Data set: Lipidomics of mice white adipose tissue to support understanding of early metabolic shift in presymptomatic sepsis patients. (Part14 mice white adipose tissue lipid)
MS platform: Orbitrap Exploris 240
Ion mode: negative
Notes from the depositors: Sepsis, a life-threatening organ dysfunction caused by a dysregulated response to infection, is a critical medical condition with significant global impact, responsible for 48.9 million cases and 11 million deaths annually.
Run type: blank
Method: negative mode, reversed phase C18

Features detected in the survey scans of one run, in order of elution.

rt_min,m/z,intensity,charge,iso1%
8.45,506.132,3.2e4,-,-
8.45,227.925,2.4e4,-,-
8.47,808.037,3.0e4,-,-
8.49,262.857,2.8e4,-,-
8.50,661.997,3.4e4,-,-
8.50,660.825,2.8e4,-,-
8.50,411.881,2.7e4,-,-
8.50,280.905,2.3e4,-,-
8.51,278.828,3.0e4,-,-
8.51,634.761,2.4e4,-,-
8.51,254.924,2.4e4,-,-
8.51,612.769,2.3e4,-,-
8.52,233.930,2.4e4,-,-
8.52,696.794,2.4e4,-,-
8.53,441.892,2.8e4,-,-
8.53,954.232,2.6e4,-,-
8.54,430.860,5.2e4,-,-
8.54,686.773,3.5e4,-,-
8.54,312.739,2.5e4,-,-
8.54,460.876,2.4e4,-,-
8.56,693.791,2.7e4,-,-
8.57,304.940,3.0e4,-,-
8.57,635.760,2.7e4,-,-
8.57,361.970,2.3e4,-,-
8.61,280.905,2.6e4,-,-
8.61,513.959,2.3e4,-,-
8.62,748.743,3.2e4,-,-
8.62,342.824,2.9e4,-,-
8.62,328.881,2.7e4,-,-
8.64,1027.252,2.7e4,-,-
8.64,367.907,2.4e4,-,-
8.65,818.066,2.7e4,-,-
8.66,581.140,2.5e4,-,-
8.66,253.773,2.4e4,-,-
8.67,764.717,2.4e4,-,-
8.68,306.919,3.0e4,-,-
8.68,221.852,2.7e4,-,-
8.69,755.760,2.4e4,-,-
8.69,560.885,2.4e4,-,-
8.69,258.916,2.4e4,-,-
